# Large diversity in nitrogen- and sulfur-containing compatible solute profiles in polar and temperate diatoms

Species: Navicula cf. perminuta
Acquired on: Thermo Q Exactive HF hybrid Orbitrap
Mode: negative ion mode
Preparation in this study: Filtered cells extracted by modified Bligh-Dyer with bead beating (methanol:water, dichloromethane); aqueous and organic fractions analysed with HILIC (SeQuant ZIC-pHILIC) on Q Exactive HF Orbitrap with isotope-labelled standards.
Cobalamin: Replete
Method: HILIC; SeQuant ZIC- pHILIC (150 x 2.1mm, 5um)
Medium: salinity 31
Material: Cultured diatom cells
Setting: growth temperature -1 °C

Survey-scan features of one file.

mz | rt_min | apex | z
106.040 | 6.90 | 6.7e6 | -
107.035 | 6.90 | 1.3e6 | -
60.983 | 6.90 | 1.2e6 | -
132.056 | 6.90 | 8.3e5 | -
78.918 | 6.92 | 3.3e7 | -
80.916 | 7.03 | 4.6e7 | -
248.973 | 7.03 | 3.7e7 | -
61.987 | 7.03 | 7.3e6 | -
107.035 | 7.03 | 1.1e6 | -
305.680 | 7.06 | 7.9e5 | -
78.918 | 7.08 | 3.8e7 | -
180.842 | 7.10 | 3.4e6 | -
178.844 | 7.10 | 3.3e6 | -
142.916 | 7.10 | 2.8e6 | -
60.983 | 7.10 | 1.3e6 | -
160.842 | 7.10 | 7.6e5 | -
140.918 | 7.11 | 2.6e6 | -
61.001 | 7.14 | 1.3e6 | -
60.983 | 7.22 | 1.2e6 | -
61.000 | 7.27 | 1.2e6 | -
80.964 | 7.27 | 7.2e5 | -
60.983 | 7.29 | 1.2e6 | -
184.822 | 7.29 | 6.8e5 | -
301.684 | 7.35 | 1.2e6 | -
303.682 | 7.37 | 1.5e6 | -
182.824 | 7.38 | 1.2e6 | -
180.827 | 7.38 | 7.1e5 | -
60.983 | 7.41 | 1.2e6 | -
130.086 | 7.43 | 7.4e5 | -
83.024 | 7.57 | 1.3e6 | -
61.995 | 7.63 | 1.0e7 | -
61.000 | 7.63 | 1.3e6 | -
142.916 | 7.67 | 1.1e6 | -
94.980 | 7.69 | 1.2e7 | -
311.012 | 7.69 | 2.9e6 | 1
60.992 | 7.71 | 6.4e8 | 1
79.956 | 7.72 | 7.6e5 | -
62.996 | 7.76 | 7.3e6 | -
60.983 | 7.76 | 1.2e6 | -
61.001 | 7.81 | 1.2e6 | -
61.115 | 7.82 | 6.7e5 | -
132.056 | 7.84 | 1.0e6 | -
428.091 | 7.85 | 2.9e6 | 1
60.983 | 7.87 | 1.1e6 | -
116.071 | 7.88 | 9.4e5 | -
107.035 | 7.90 | 1.4e6 | -
178.072 | 7.90 | 8.3e5 | -
91.029 | 7.90 | 8.0e5 | -
65.013 | 7.90 | 7.3e5 | -
160.061 | 8.08 | 8.3e5 | -
61.001 | 8.09 | 1.1e6 | -
152.995 | 8.09 | 7.6e5 | -
60.008 | 8.12 | 2.0e6 | -
60.983 | 8.12 | 8.7e5 | -
136.891 | 8.14 | 1.3e6 | -
106.040 | 8.15 | 6.7e6 | -
83.024 | 8.15 | 1.4e6 | -
109.040 | 8.15 | 9.9e5 | -
145.051 | 8.15 | 6.7e5 | -
134.894 | 8.19 | 4.0e6 | -
311.012 | 8.19 | 2.0e6 | -
332.994 | 8.37 | 1.3e6 | 1
106.040 | 8.39 | 5.6e6 | 1
107.035 | 8.39 | 1.2e6 | -
132.056 | 8.39 | 9.7e5 | -
60.983 | 8.39 | 7.6e5 | -
212.960 | 8.40 | 7.0e5 | -
60.983 | 8.42 | 8.0e5 | -
132.867 | 8.43 | 9.2e5 | -
61.001 | 8.51 | 8.3e5 | -
92.927 | 8.56 | 8.9e5 | -
146.045 | 8.59 | 7.1e5 | -
61.001 | 8.59 | 7.0e5 | -
132.867 | 8.61 | 1.0e6 | -
61.987 | 8.79 | 1.5e6 | -
79.956 | 8.79 | 1.3e6 | -
136.990 | 8.88 | 1.2e6 | -
132.867 | 8.88 | 8.7e5 | -
92.927 | 8.90 | 9.8e5 | -
155.001 | 8.95 | 1.9e8 | 1
79.956 | 8.96 | 1.5e6 | -
156.001 | 8.96 | 1.5e6 | -
61.987 | 8.99 | 1.4e6 | -
256.094 | 9.07 | 7.3e5 | 1
132.867 | 9.08 | 9.0e5 | -
61.987 | 9.10 | 1.5e6 | -
152.995 | 9.18 | 2.5e6 | 1
61.987 | 9.30 | 1.7e6 | -
208.934 | 9.33 | 1.5e6 | -
94.924 | 9.33 | 1.4e6 | -
92.927 | 9.39 | 1.9e6 | -
61.987 | 9.43 | 2.0e6 | -
70.945 | 9.45 | 1.2e6 | -
179.034 | 9.45 | 7.5e5 | -
134.864 | 9.46 | 7.0e5 | -
114.055 | 9.48 | 9.2e6 | 1
96.969 | 9.48 | 7.4e6 | -
98.966 | 9.49 | 3.1e6 | -
72.942 | 9.52 | 1.1e6 | -
61.987 | 9.54 | 1.9e6 | -
132.867 | 9.57 | 9.5e5 | -
154.017 | 9.60 | 5.7e7 | 1
163.024 | 9.60 | 1.2e6 | -
167.013 | 9.61 | 2.2e7 | 1
92.927 | 9.61 | 1.0e6 | -
85.028 | 9.61 | 8.5e5 | -
129.018 | 9.66 | 9.4e6 | 1
322.039 | 9.66 | 1.9e6 | 1
191.019 | 9.67 | 4.5e6 | 1
309.044 | 9.67 | 2.2e6 | -
165.040 | 9.67 | 7.6e5 | -
135.029 | 9.72 | 6.1e7 | 1
106.040 | 9.72 | 6.5e6 | -
75.008 | 9.72 | 1.1e6 | -
60.983 | 9.72 | 8.0e5 | -
145.051 | 9.72 | 7.8e5 | -
169.833 | 9.75 | 7.0e5 | -
61.001 | 9.86 | 1.0e6 | -
95.975 | 9.93 | 7.7e5 | -
61.987 | 9.95 | 2.3e6 | -
60.008 | 9.96 | 1.3e6 | -
60.983 | 9.96 | 1.2e6 | -
116.928 | 9.96 | 7.9e5 | -
172.957 | 9.98 | 7.8e5 | -
60.983 | 10.04 | 1.2e6 | -
106.040 | 10.06 | 6.8e6 | -
115.003 | 10.06 | 2.6e6 | -
107.035 | 10.06 | 2.0e6 | -
83.024 | 10.06 | 1.6e6 | -
109.040 | 10.06 | 1.5e6 | -
132.056 | 10.06 | 1.4e6 | -
145.051 | 10.06 | 9.7e5 | -
91.029 | 10.06 | 8.9e5 | -
92.024 | 10.06 | 7.1e5 | -
60.983 | 10.11 | 1.1e6 | -
245.043 | 10.13 | 5.1e7 | 1
175.061 | 10.16 | 1.0e6 | 1
61.001 | 10.19 | 9.6e5 | -
71.013 | 10.20 | 1.9e6 | -
61.000 | 10.26 | 1.3e6 | -
273.121 | 10.32 | 3.8e6 | 1
195.051 | 10.38 | 8.0e6 | 1
128.032 | 10.38 | 2.5e6 | -
60.983 | 10.39 | 1.2e6 | -
165.040 | 10.41 | 1.4e6 | -
253.093 | 10.47 | 2.4e6 | 1
60.983 | 10.48 | 1.2e6 | -
118.050 | 10.53 | 3.3e6 | -
345.131 | 10.59 | 1.0e6 | -
145.051 | 10.60 | 8.0e5 | -
292.017 | 10.60 | 7.5e5 | -
194.905 | 10.65 | 9.9e5 | -
94.980 | 10.66 | 3.0e7 | -
76.969 | 10.66 | 4.2e6 | -
61.987 | 10.66 | 2.4e6 | -
173.957 | 10.66 | 1.1e6 | 1
172.957 | 10.68 | 1.1e7 | -
154.947 | 10.68 | 4.7e6 | -
121.028 | 10.68 | 1.9e6 | -
95.979 | 10.68 | 1.5e6 | -
116.928 | 10.68 | 1.3e6 | -
96.976 | 10.68 | 1.2e6 | -
232.925 | 10.69 | 1.7e6 | -
208.934 | 10.69 | 9.7e5 | -
174.954 | 10.69 | 6.9e5 | -
310.902 | 10.71 | 8.1e5 | 1
215.033 | 10.74 | 1.4e6 | -
83.024 | 10.75 | 1.6e6 | -
60.983 | 10.75 | 1.2e6 | -
145.051 | 10.75 | 9.1e5 | -
165.019 | 10.77 | 9.4e6 | 1
65.013 | 10.77 | 1.3e6 | -
121.029 | 10.79 | 3.5e6 | 1
61.000 | 10.79 | 1.2e6 | -
241.012 | 10.80 | 1.6e6 | 1
61.001 | 10.83 | 1.3e6 | -
262.123 | 10.85 | 9.2e5 | -
60.983 | 10.89 | 1.2e6 | -
207.051 | 10.89 | 1.1e6 | -
106.040 | 10.97 | 7.0e6 | -
155.058 | 10.97 | 3.1e6 | 1
107.035 | 10.97 | 2.0e6 | -
109.040 | 10.97 | 1.8e6 | -
132.056 | 10.97 | 1.5e6 | -
154.061 | 10.99 | 1.0e6 | -
179.056 | 10.99 | 7.6e5 | -
89.023 | 10.99 | 7.3e5 | -
88.039 | 11.05 | 2.7e6 | -
61.987 | 11.12 | 2.6e6 | -
247.059 | 11.12 | 7.2e5 | -
211.082 | 11.15 | 7.3e6 | -
60.983 | 11.18 | 1.3e6 | -
131.045 | 11.19 | 2.1e6 | -
118.050 | 11.21 | 2.7e6 | 1
128.034 | 11.21 | 1.1e6 | -
357.152 | 11.24 | 2.8e6 | 1
60.008 | 11.24 | 2.1e6 | -
65.013 | 11.24 | 8.0e5 | -
313.114 | 11.25 | 1.8e6 | 1
319.027 | 11.25 | 1.6e6 | 1
61.001 | 11.25 | 1.3e6 | -
145.061 | 11.27 | 2.9e7 | 1
127.050 | 11.27 | 2.8e6 | -
167.043 | 11.30 | 8.9e5 | -
60.983 | 11.36 | 1.1e6 | -
314.098 | 11.37 | 7.7e5 | -
188.056 | 11.42 | 1.1e6 | -
109.040 | 11.43 | 1.5e6 | -
85.028 | 11.45 | 2.3e6 | 1
61.000 | 11.45 | 1.3e6 | -
102.055 | 11.46 | 1.6e6 | -
106.040 | 11.52 | 7.2e6 | -
107.035 | 11.52 | 2.6e6 | -
132.056 | 11.52 | 1.4e6 | -
145.051 | 11.52 | 1.0e6 | -
91.029 | 11.52 | 1.0e6 | -
65.013 | 11.52 | 6.9e5 | -
171.006 | 11.54 | 5.3e6 | 1
318.096 | 11.54 | 4.0e6 | 1
256.096 | 11.54 | 1.7e6 | 1
164.071 | 11.55 | 2.8e6 | 1
197.022 | 11.55 | 1.8e6 | -
60.983 | 11.55 | 1.2e6 | -
104.034 | 11.58 | 8.4e5 | -
403.149 | 11.60 | 7.4e5 | 1
62.996 | 11.61 | 8.0e6 | -
351.042 | 11.61 | 2.3e6 | -
346.056 | 11.61 | 1.4e6 | 1
60.983 | 11.61 | 1.1e6 | -
107.035 | 11.64 | 1.6e6 | -
317.055 | 11.70 | 3.8e6 | 1
146.045 | 11.73 | 1.2e8 | 1
102.055 | 11.73 | 1.6e7 | 1
315.082 | 11.73 | 2.0e6 | 1
168.027 | 11.73 | 1.2e6 | -
128.034 | 11.75 | 2.1e7 | 1
500.203 | 11.79 | 5.1e6 | 1
499.200 | 11.79 | 7.2e5 | -
291.084 | 11.80 | 7.5e6 | 1
329.031 | 11.80 | 4.8e6 | 1
353.150 | 11.80 | 4.4e6 | -
343.995 | 11.80 | 1.8e6 | 1
476.084 | 11.80 | 1.2e6 | 1
60.983 | 11.82 | 1.1e6 | -
164.011 | 11.83 | 2.6e6 | 2
61.000 | 11.86 | 1.4e6 | -
214.048 | 11.91 | 2.5e6 | 1
486.188 | 11.92 | 1.6e6 | -
132.029 | 11.95 | 3.6e7 | 1
88.039 | 11.95 | 4.2e6 | 1
115.003 | 11.95 | 6.9e5 | -
106.040 | 11.98 | 7.3e6 | -
107.035 | 11.98 | 2.8e6 | 1
145.051 | 11.98 | 1.2e6 | -
287.050 | 12.00 | 1.1e6 | -
273.039 | 12.05 | 2.7e6 | 1
147.029 | 12.08 | 1.5e6 | -
60.869 | 12.08 | 6.6e5 | -
171.015 | 12.09 | 1.9e6 | -
60.983 | 12.09 | 1.1e6 | -
80.964 | 12.09 | 9.1e5 | -
150.970 | 12.09 | 7.0e5 | -
121.043 | 12.11 | 8.2e6 | 1
117.018 | 12.11 | 2.8e6 | 1
101.023 | 12.11 | 2.3e6 | 1
92.024 | 12.11 | 7.2e5 | -
167.997 | 12.12 | 3.5e7 | 1
358.984 | 12.12 | 7.3e5 | -
145.013 | 12.15 | 6.7e6 | 1
60.869 | 12.17 | 7.2e5 | -
61.115 | 12.17 | 6.7e5 | -
83.024 | 12.19 | 1.6e6 | -
145.051 | 12.19 | 1.1e6 | -
65.013 | 12.19 | 9.0e5 | -
193.071 | 12.25 | 5.1e6 | 1
323.029 | 12.41 | 1.3e6 | -
60.983 | 12.46 | 1.2e6 | -
121.029 | 12.47 | 9.7e5 | -
165.019 | 12.49 | 4.1e6 | 1
133.013 | 12.52 | 1.4e6 | -
172.957 | 12.52 | 8.9e5 | -
116.928 | 12.52 | 7.7e5 | -
106.040 | 12.55 | 1.0e7 | 1
107.035 | 12.55 | 3.5e6 | -
109.040 | 12.55 | 2.4e6 | -
83.024 | 12.55 | 1.9e6 | -
132.056 | 12.55 | 1.9e6 | -
91.029 | 12.55 | 1.6e6 | -
145.051 | 12.55 | 1.5e6 | -
131.035 | 12.55 | 9.7e5 | -
148.051 | 12.55 | 8.9e5 | -
105.045 | 12.55 | 8.5e5 | -
136.051 | 12.55 | 7.9e5 | -
120.056 | 12.55 | 7.8e5 | -
121.051 | 12.55 | 7.7e5 | -
157.051 | 12.55 | 7.5e5 | -
134.035 | 12.55 | 7.0e5 | -
65.013 | 12.57 | 1.0e6 | -
68.013 | 12.57 | 7.2e5 | -
352.146 | 12.63 | 1.0e6 | -
353.150 | 12.65 | 6.7e6 | -
416.146 | 12.65 | 9.9e5 | -
115.003 | 12.66 | 7.7e5 | -
133.013 | 12.68 | 1.2e7 | 1
90.970 | 12.70 | 7.8e5 | -
60.983 | 12.85 | 1.2e6 | -
146.045 | 12.88 | 2.0e6 | -
61.001 | 12.98 | 1.1e6 | -
90.970 | 12.98 | 8.5e5 | -
261.060 | 12.98 | 8.2e5 | -
179.056 | 13.04 | 7.0e5 | -
60.983 | 13.06 | 1.2e6 | -
61.001 | 13.12 | 1.0e6 | -
146.045 | 13.13 | 2.2e6 | -
214.071 | 13.15 | 2.1e6 | -
241.012 | 13.16 | 2.8e6 | -
121.051 | 13.16 | 7.7e5 | -
171.991 | 13.18 | 2.3e6 | -
60.983 | 13.18 | 1.1e6 | -
96.959 | 13.21 | 1.9e6 | -
65.013 | 13.21 | 1.0e6 | -
273.157 | 13.21 | 9.0e5 | -
66.009 | 13.21 | 6.8e5 | -
106.040 | 13.24 | 1.2e7 | 1
301.163 | 13.24 | 1.1e7 | 1
107.035 | 13.24 | 3.5e6 | 1
132.056 | 13.24 | 2.5e6 | -
91.029 | 13.24 | 1.7e6 | -
131.035 | 13.24 | 1.3e6 | -
105.045 | 13.24 | 1.1e6 | -
302.147 | 13.24 | 1.1e6 | 1
130.040 | 13.24 | 9.6e5 | -
120.056 | 13.24 | 9.3e5 | -
118.040 | 13.24 | 8.4e5 | -
157.051 | 13.24 | 8.4e5 | -
136.051 | 13.24 | 8.2e5 | -
159.067 | 13.24 | 7.2e5 | -
171.067 | 13.24 | 7.1e5 | -
134.035 | 13.24 | 6.9e5 | -
109.040 | 13.25 | 2.3e6 | -
83.024 | 13.25 | 1.9e6 | -
145.051 | 13.25 | 1.3e6 | -
148.051 | 13.25 | 9.6e5 | -
68.013 | 13.25 | 8.4e5 | -
92.024 | 13.25 | 7.5e5 | -
163.062 | 13.25 | 7.4e5 | -
60.983 | 13.27 | 1.2e6 | -
212.075 | 13.30 | 4.6e7 | 1
259.141 | 13.30 | 1.2e7 | 1
90.970 | 13.35 | 6.8e5 | -
149.008 | 13.36 | 1.2e6 | -
65.013 | 13.38 | 8.3e5 | -
61.001 | 13.42 | 1.0e6 | -
98.955 | 13.47 | 2.6e6 | -
65.013 | 13.48 | 1.0e6 | -
140.977 | 13.53 | 1.3e7 | -
95.983 | 13.53 | 7.4e6 | -
275.089 | 13.55 | 1.6e6 | 1
60.983 | 13.55 | 1.3e6 | -
83.024 | 13.56 | 2.5e6 | -
145.051 | 13.56 | 1.1e6 | -
82.029 | 13.56 | 7.7e5 | -
65.013 | 13.58 | 8.3e5 | -
60.992 | 13.61 | 7.1e8 | -
107.035 | 13.62 | 3.6e6 | -
96.870 | 13.65 | 6.9e5 | -
79.956 | 13.67 | 7.2e6 | -
96.909 | 13.67 | 8.4e5 | -
96.984 | 13.67 | 6.7e5 | -
195.927 | 13.69 | 4.5e6 | -
216.909 | 13.69 | 3.8e6 | -
330.842 | 13.69 | 1.2e6 | -
81.952 | 13.69 | 6.8e5 | -
96.959 | 13.70 | 1.5e9 | 1
194.927 | 13.70 | 2.6e8 | 1
97.958 | 13.70 | 1.4e7 | -
176.916 | 13.70 | 2.9e6 | -
61.996 | 13.70 | 1.0e6 | -
292.895 | 13.72 | 1.3e6 | -
176.997 | 13.73 | 1.7e6 | -
128.034 | 13.73 | 7.3e5 | -
174.937 | 13.75 | 1.4e6 | -
198.919 | 13.75 | 7.1e5 | -
61.001 | 13.81 | 1.3e6 | -
96.713 | 13.81 | 1.1e6 | -
97.206 | 13.81 | 1.1e6 | -
60.869 | 13.81 | 6.8e5 | -
96.978 | 13.84 | 7.3e5 | -
118.941 | 13.88 | 1.0e6 | -
236.884 | 13.88 | 7.1e5 | -
106.040 | 13.90 | 1.2e7 | 1
107.035 | 13.90 | 3.9e6 | -
109.040 | 13.90 | 2.3e6 | -
91.029 | 13.90 | 1.8e6 | -
145.051 | 13.90 | 1.4e6 | -
131.035 | 13.90 | 1.1e6 | -
118.040 | 13.90 | 1.0e6 | -
130.040 | 13.90 | 9.3e5 | -
136.051 | 13.90 | 8.3e5 | -
148.051 | 13.90 | 7.3e5 | -
